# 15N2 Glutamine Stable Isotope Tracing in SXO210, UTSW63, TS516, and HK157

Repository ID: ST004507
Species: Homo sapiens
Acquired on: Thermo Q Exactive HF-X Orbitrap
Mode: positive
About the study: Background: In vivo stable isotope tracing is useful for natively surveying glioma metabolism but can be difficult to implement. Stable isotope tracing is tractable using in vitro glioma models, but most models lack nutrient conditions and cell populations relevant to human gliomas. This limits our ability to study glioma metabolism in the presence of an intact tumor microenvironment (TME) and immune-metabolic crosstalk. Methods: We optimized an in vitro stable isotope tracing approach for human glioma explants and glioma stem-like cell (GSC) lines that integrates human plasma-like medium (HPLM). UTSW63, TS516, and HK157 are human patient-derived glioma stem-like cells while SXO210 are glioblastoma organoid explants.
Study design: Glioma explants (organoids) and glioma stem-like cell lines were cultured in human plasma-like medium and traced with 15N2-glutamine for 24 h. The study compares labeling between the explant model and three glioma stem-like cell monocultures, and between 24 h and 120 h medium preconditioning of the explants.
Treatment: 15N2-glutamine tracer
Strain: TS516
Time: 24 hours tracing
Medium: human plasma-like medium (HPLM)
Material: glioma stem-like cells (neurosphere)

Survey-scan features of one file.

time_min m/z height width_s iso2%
1.10 730.571 4.0e5 5 -
1.10 800.650 3.9e5 3 -
1.10 709.545 3.7e5 3 -
1.10 743.539 3.7e5 6 -
1.10 512.984 3.6e5 9 -
1.10 792.587 3.0e5 6 -
1.10 774.599 2.9e5 3 -
1.10 364.260 2.6e5 5 -
1.10 634.450 2.5e5 6 -
1.10 778.573 2.5e5 8 -
1.10 242.247 2.1e5 26 -
1.10 131.085 2.0e5 9 -
1.10 740.556 1.8e5 7 -
1.10 825.653 1.6e5 9 -
1.12 760.460 3.8e5 9 -
1.12 399.250 3.2e5 7 -
1.12 762.525 2.6e5 33 -
1.12 767.539 2.2e5 10 -
1.12 767.576 1.9e5 14 -
1.12 465.284 1.9e5 9 -
1.12 149.096 1.8e5 9 -
1.12 696.436 1.7e5 14 -
1.12 445.287 1.7e5 10 -
1.12 548.406 1.5e5 7 -
1.12 454.460 1.1e5 10 -
1.13 272.257 3.9e5 26 -
1.13 606.368 3.5e5 9 -
1.13 716.935 3.4e5 6 -
1.13 426.429 3.0e5 10 -
1.13 371.046 2.7e5 7 -
1.13 487.296 2.2e5 9 -
1.13 648.378 2.2e5 17 -
1.13 482.419 2.0e5 8 -
1.13 332.279 2.0e5 13 -
1.13 733.609 1.9e5 17 -
1.13 680.511 1.9e5 6 -
1.13 90.091 1.8e5 13 -
1.13 377.232 1.6e5 10 -
1.13 300.859 1.5e5 15 -
1.13 77.626 1.4e5 10 -
1.13 783.604 1.3e5 7 -
1.13 835.599 1.1e5 9 -
1.15 652.409 3.9e5 14 -
1.15 694.419 3.7e5 11 -
1.15 738.445 3.3e5 10 -
1.15 557.345 2.8e5 11 -
1.15 357.235 2.3e5 8 -
1.15 628.883 2.2e5 9 -
1.15 725.528 2.0e5 22 -
1.15 527.994 1.8e5 9 -
1.15 760.191 1.5e5 10 -
1.15 840.572 1.0e5 25 -
1.15 443.773 9.8e4 10 -
1.17 328.320 3.4e5 16 -
1.17 456.403 2.9e5 14 -
1.17 251.184 2.7e5 11 -
1.17 450.356 2.5e5 25 -
1.17 379.248 2.3e5 13 -
1.17 540.329 2.1e5 10 -
1.17 295.210 2.0e5 11 -
1.17 604.352 1.9e5 15 -
1.17 562.844 1.2e5 19 -
1.19 214.179 3.2e5 13 -
1.19 371.370 2.3e5 17 -
1.19 181.158 1.7e5 19 -
1.19 688.489 1.1e5 9 -
1.19 632.566 8.3e4 30 -
1.21 224.848 3.3e5 13 -
1.21 200.164 2.3e5 9 -
1.21 195.122 1.9e5 3 -
1.21 789.545 1.7e5 19 -
1.21 586.360 1.6e5 10 -
1.21 325.247 1.6e5 9 -
1.21 163.132 1.4e5 6 -
1.21 816.572 1.3e5 22 -
1.21 119.085 9.7e4 11 -
1.23 258.278 3.4e5 24 -
1.23 876.799 1.8e5 24 -
1.23 421.258 1.8e5 13 -
1.23 756.587 1.5e5 25 -
1.23 302.304 1.1e5 31 -
1.23 137.132 1.1e5 33 -
1.23 367.283 1.1e5 23 -
1.23 447.116 7.9e4 9 -
1.25 560.326 1.7e5 22 -
1.25 216.195 1.4e5 17 -
1.25 213.159 1.2e5 22 -
1.25 288.289 1.2e5 23 -
1.27 246.151 2.2e5 10 -
1.27 155.106 2.0e5 9 -
1.27 814.556 1.8e5 31 -
1.29 193.143 1.8e5 8 -
1.29 358.206 1.4e5 11 -
1.29 402.232 1.1e5 7 -
1.29 804.986 1.1e5 10 -
1.29 483.237 7.0e4 9 -
1.30 79.989 1.1e5 7 -
1.32 288.252 2.9e5 38 -
1.32 561.522 8.8e4 7 -
1.32 128.107 7.3e4 5 -
